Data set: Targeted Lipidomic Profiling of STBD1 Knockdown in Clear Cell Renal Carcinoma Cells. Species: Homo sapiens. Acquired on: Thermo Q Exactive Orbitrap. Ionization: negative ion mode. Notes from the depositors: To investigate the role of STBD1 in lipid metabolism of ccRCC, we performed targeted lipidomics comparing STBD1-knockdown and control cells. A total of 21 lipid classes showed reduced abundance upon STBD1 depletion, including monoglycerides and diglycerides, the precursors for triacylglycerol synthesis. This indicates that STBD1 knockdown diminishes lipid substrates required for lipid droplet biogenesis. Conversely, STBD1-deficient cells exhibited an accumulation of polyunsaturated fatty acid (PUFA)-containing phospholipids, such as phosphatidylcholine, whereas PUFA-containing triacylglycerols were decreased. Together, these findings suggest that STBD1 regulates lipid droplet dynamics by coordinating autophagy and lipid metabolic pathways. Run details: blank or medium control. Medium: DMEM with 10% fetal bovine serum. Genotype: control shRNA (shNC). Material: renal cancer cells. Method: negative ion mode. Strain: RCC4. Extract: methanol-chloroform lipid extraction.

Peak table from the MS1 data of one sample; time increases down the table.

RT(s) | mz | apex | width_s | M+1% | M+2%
1225 | 257.9390 | 3.7e4 | 33 | - | -
1225 | 201.9404 | 3.6e4 | 26 | - | -
1225 | 762.7735 | 3.6e4 | 60 | - | -
1225 | 663.8461 | 3.6e4 | 38 | - | -
1225 | 830.7607 | 3.5e4 | 13 | - | -
1225 | 495.8501 | 3.1e4 | 7 | - | -
1225 | 390.8704 | 2.8e4 | 16 | - | -
1225 | 497.8471 | 2.7e4 | 27 | - | -
1225 | 265.9508 | 2.3e4 | 37 | - | -
1225 | 220.8772 | 2.3e4 | 79 | - | -
1225 | 203.9407 | 2.2e4 | 44 | - | -
1225 | 216.8792 | 2.0e4 | 16 | - | -
1225 | 487.3221 | 1.9e4 | 44 | - | -
1225 | 232.9315 | 1.8e4 | 37 | - | -
1225 | 249.1029 | 1.5e4 | 8 | - | -
1225 | 428.0697 | 1.5e4 | 41 | - | -
1226 | 636.8277 | 1.2e5 | 37 | - | -
1226 | 580.8662 | 1.1e5 | 21 | - | -
1226 | 367.9068 | 9.9e4 | 21 | - | -
1226 | 706.8125 | 8.9e4 | 18 | - | -
1226 | 772.8029 | 8.6e4 | 8 | - | -
1226 | 376.9035 | 8.6e4 | 10 | - | -
1226 | 435.8942 | 7.2e4 | 16 | - | -
1226 | 774.7999 | 6.9e4 | 15 | - | -
1226 | 248.9836 | 6.7e4 | 32 | - | -
1226 | 840.7894 | 6.5e4 | 8 | - | -
1226 | 401.9256 | 6.4e4 | 27 | - | -
1226 | 908.7773 | 5.6e4 | 13 | - | -
1226 | 371.9012 | 5.4e4 | 18 | - | -
1226 | 333.9384 | 5.1e4 | 21 | - | -
1226 | 571.8691 | 5.1e4 | 13 | - | -
1226 | 512.1666 | 5.0e4 | 10 | - | -
1226 | 241.9462 | 4.7e4 | 13 | - | -
1226 | 271.9213 | 3.3e4 | 10 | - | -
1226 | 226.9627 | 3.1e4 | 45 | - | -
1226 | 731.8337 | 3.0e4 | 29 | - | -
1226 | 206.9421 | 2.8e4 | 15 | - | -
1226 | 701.8091 | 2.8e4 | 18 | - | -
1226 | 229.8741 | 2.8e4 | 8 | - | -
1226 | 499.3642 | 2.5e4 | 38 | - | -
1226 | 248.9554 | 1.9e4 | 22 | - | -
1226 | 200.9396 | 1.8e4 | 73 | - | -
1226 | 248.8454 | 1.7e4 | 21 | - | -
1228 | 439.8886 | 1.3e5 | 11 | - | -
1228 | 206.9723 | 1.2e5 | 16 | - | -
1228 | 507.8757 | 1.0e5 | 8 | - | -
1228 | 225.8970 | 8.9e4 | 15 | - | -
1228 | 643.8509 | 8.5e4 | 13 | - | -
1228 | 779.8258 | 7.4e4 | 11 | - | -
1228 | 575.8635 | 7.1e4 | 14 | - | -
1228 | 1054.7806 | 7.0e4 | 11 | - | -
1228 | 711.8388 | 6.1e4 | 13 | - | -
1228 | 264.0303 | 5.9e4 | 107 | - | -
1228 | 673.8759 | 5.8e4 | 13 | - | -
1228 | 605.8888 | 5.3e4 | 14 | - | -
1228 | 221.0244 | 5.2e4 | 11 | - | -
1228 | 469.9131 | 5.2e4 | 30 | - | -
1228 | 526.8554 | 4.8e4 | 10 | - | -
1228 | 594.8427 | 4.2e4 | 18 | - | -
1228 | 842.7879 | 3.8e4 | 10 | - | -
1228 | 976.7641 | 3.6e4 | 13 | - | -
1228 | 430.9260 | 3.1e4 | 29 | - | -
1228 | 707.8445 | 2.9e4 | 21 | - | -
1228 | 453.9409 | 2.8e4 | 27 | - | -
1228 | 775.8307 | 2.7e4 | 19 | - | -
1228 | 233.9303 | 2.6e4 | 27 | - | -
1228 | 385.9527 | 1.7e4 | 43 | - | -
1230 | 808.8342 | 1.4e5 | 11 | - | -
1230 | 876.8234 | 1.1e5 | 10 | 30 | -
1230 | 468.8968 | 1.0e5 | 13 | - | -
1230 | 986.7943 | 1.0e5 | 10 | - | -
1230 | 213.8250 | 7.6e4 | 8 | - | -
1230 | 400.9095 | 7.4e4 | 10 | - | -
1230 | 1012.7963 | 7.1e4 | 8 | 43 | -
1230 | 215.8243 | 6.6e4 | 6 | - | -
1230 | 730.8188 | 6.5e4 | 8 | - | -
1230 | 1080.7856 | 6.1e4 | 11 | - | -
1230 | 1148.7707 | 5.6e4 | 8 | - | -
1230 | 662.8314 | 5.6e4 | 10 | - | -
1230 | 396.8914 | 5.4e4 | 6 | - | -
1230 | 211.8266 | 5.2e4 | 10 | - | -
1230 | 1190.7561 | 5.2e4 | 10 | - | -
1230 | 537.9012 | 5.2e4 | 19 | - | -
1230 | 404.8823 | 4.8e4 | 8 | - | -
1230 | 1056.7827 | 4.5e4 | 8 | - | -
1230 | 847.8135 | 4.3e4 | 13 | - | -
1230 | 332.9219 | 4.3e4 | 10 | - | -
1230 | 915.8012 | 4.2e4 | 11 | - | -
1230 | 202.9392 | 3.9e4 | 18 | - | -
1230 | 983.7879 | 3.7e4 | 10 | - | -
1230 | 387.1147 | 3.3e4 | 10 | - | -
1230 | 978.7578 | 2.5e4 | 6 | - | -
1230 | 241.1808 | 2.4e4 | 91 | - | -
1230 | 1101.7794 | 2.4e4 | 13 | - | -
1230 | 596.8409 | 2.3e4 | 8 | - | -
1230 | 588.8731 | 2.0e4 | 10 | - | -
1230 | 1071.7674 | 1.7e4 | 19 | - | -
1230 | 248.9522 | 1.7e4 | 10 | - | -
1231 | 1132.7978 | 1.2e5 | 11 | - | -
1231 | 582.8813 | 1.2e5 | 16 | - | -
1231 | 718.8561 | 1.0e5 | 18 | 53 | -
1231 | 650.8685 | 9.6e4 | 19 | 31 | -
1231 | 786.8429 | 9.4e4 | 16 | - | -
1231 | 944.8089 | 8.6e4 | 10 | 40 | -
1231 | 855.8350 | 8.2e4 | 10 | 50 | -
1231 | 854.8310 | 7.1e4 | 10 | - | -
1231 | 753.8526 | 4.9e4 | 10 | - | -
1231 | 741.8623 | 4.4e4 | 13 | - | -
1231 | 809.8478 | 4.3e4 | 13 | - | -
1231 | 966.8078 | 4.1e4 | 6 | - | -
1231 | 362.9402 | 4.0e4 | 18 | - | -
1231 | 988.7940 | 4.0e4 | 10 | - | -
1231 | 1059.7969 | 3.8e4 | 6 | - | -
1231 | 698.8683 | 3.6e4 | 8 | - | -
1231 | 889.8273 | 3.5e4 | 8 | - | -
1231 | 800.8490 | 3.4e4 | 6 | - | -
1231 | 823.8460 | 3.3e4 | 10 | - | -
1231 | 838.8514 | 3.1e4 | 8 | - | -
1231 | 498.9137 | 3.1e4 | 30 | - | -
1231 | 702.8765 | 2.9e4 | 11 | - | -
1231 | 756.8265 | 2.2e4 | 19 | - | -
1231 | 932.3113 | 2.1e4 | 10 | - | -
1231 | 770.8646 | 1.8e4 | 18 | - | -
1231 | 1126.7785 | 1.8e4 | 13 | - | -
1231 | 485.3486 | 1.7e4 | 30 | - | -
1233 | 826.8549 | 1.3e5 | 8 | - | -
1233 | 758.8668 | 9.6e4 | 8 | - | -
1233 | 787.8467 | 8.4e4 | 8 | 46 | -
1233 | 894.8425 | 7.2e4 | 10 | - | -
1233 | 821.8405 | 6.7e4 | 10 | - | -
1233 | 1268.7719 | 6.6e4 | 8 | - | -
1233 | 852.8213 | 6.1e4 | 13 | - | -
1233 | 962.8309 | 5.9e4 | 10 | - | -
1233 | 1200.7856 | 5.8e4 | 10 | - | -
1233 | 922.8182 | 4.9e4 | 10 | - | -
1233 | 990.8050 | 4.3e4 | 13 | - | -
1233 | 766.8546 | 4.2e4 | 11 | - | -
1233 | 685.8654 | 4.1e4 | 10 | - | -
1233 | 1216.7597 | 3.8e4 | 10 | - | -
1233 | 634.8892 | 3.5e4 | 16 | - | -
1233 | 762.8484 | 3.4e4 | 10 | - | -
1233 | 566.9016 | 3.2e4 | 21 | - | -
1233 | 898.3205 | 3.0e4 | 8 | - | -
1233 | 247.9828 | 3.0e4 | 59 | - | -
1233 | 1124.7699 | 2.8e4 | 11 | - | -
1233 | 732.8593 | 2.5e4 | 11 | - | -
1233 | 694.8621 | 2.4e4 | 14 | - | -
1233 | 793.3627 | 2.2e4 | 10 | - | -
1233 | 712.8415 | 2.2e4 | 16 | - | -
1233 | 1058.7944 | 2.0e4 | 11 | - | -
1233 | 870.8029 | 1.7e4 | 17 | - | -
1234 | 690.8793 | 6.8e4 | 10 | - | -
1234 | 834.8419 | 4.0e4 | 10 | - | -
1234 | 892.8007 | 2.7e4 | 8 | - | -
1234 | 903.3330 | 2.3e4 | 8 | - | -
1234 | 569.8506 | 1.8e4 | 13 | - | -
1236 | 829.8305 | 3.7e4 | 14 | - | -
1236 | 863.8232 | 3.7e4 | 13 | - | -
1236 | 727.8492 | 3.6e4 | 13 | - | -
1236 | 924.7624 | 3.1e4 | 11 | - | -
1236 | 814.7904 | 3.1e4 | 16 | - | -
1236 | 1206.7401 | 2.9e4 | 14 | - | -
1236 | 239.9029 | 2.7e4 | 17 | - | -
1236 | 965.8032 | 2.6e4 | 6 | - | -
1236 | 759.3694 | 2.4e4 | 11 | - | -
1236 | 912.7914 | 2.4e4 | 19 | - | -
1236 | 984.7903 | 2.2e4 | 10 | - | -
1236 | 999.7991 | 2.0e4 | 14 | - | -
1238 | 866.8038 | 1.4e5 | 13 | 17 | -
1238 | 798.8165 | 1.3e5 | 13 | 22 | -
1238 | 934.7911 | 1.2e5 | 13 | 24 | -
1238 | 322.9047 | 9.8e4 | 18 | - | -
1238 | 1002.7768 | 8.9e4 | 11 | - | -
1238 | 1070.7637 | 6.0e4 | 10 | - | -
1238 | 1138.7516 | 3.9e4 | 11 | - | -
1238 | 950.7655 | 3.9e4 | 11 | - | -
1238 | 897.8187 | 3.3e4 | 10 | - | -
1238 | 882.7773 | 3.2e4 | 13 | - | -
1238 | 856.7732 | 3.0e4 | 22 | - | -
1238 | 788.7884 | 2.6e4 | 18 | - | -
1238 | 693.8563 | 1.9e4 | 11 | - | -
1238 | 1008.7303 | 1.8e4 | 11 | - | -
1238 | 1465.9685 | 1.5e4 | 10 | - | -
1238 | 448.8506 | 1.5e4 | 13 | - | -
1239 | 594.8553 | 1.2e5 | 13 | - | -
1239 | 390.8920 | 1.0e5 | 14 | - | -
1239 | 254.9169 | 1.0e5 | 14 | - | -
1239 | 652.8139 | 3.4e4 | 14 | - | -
1239 | 872.7596 | 2.5e4 | 8 | - | -
1239 | 516.8384 | 2.5e4 | 11 | - | -
1239 | 992.7476 | 2.4e4 | 18 | - | -
1239 | 746.8041 | 2.0e4 | 19 | - | -
1239 | 474.8537 | 1.5e4 | 6 | - | -
1239 | 464.8358 | 1.5e4 | 10 | - | -
1239 | 790.8246 | 1.1e4 | 8 | - | -
1241 | 526.8671 | 1.1e5 | 13 | 18 | -
1241 | 458.8791 | 1.0e5 | 13 | - | -
1241 | 238.8916 | 4.7e4 | 14 | - | -
1241 | 678.8155 | 3.4e4 | 11 | - | -
1241 | 761.8444 | 3.3e4 | 10 | - | -
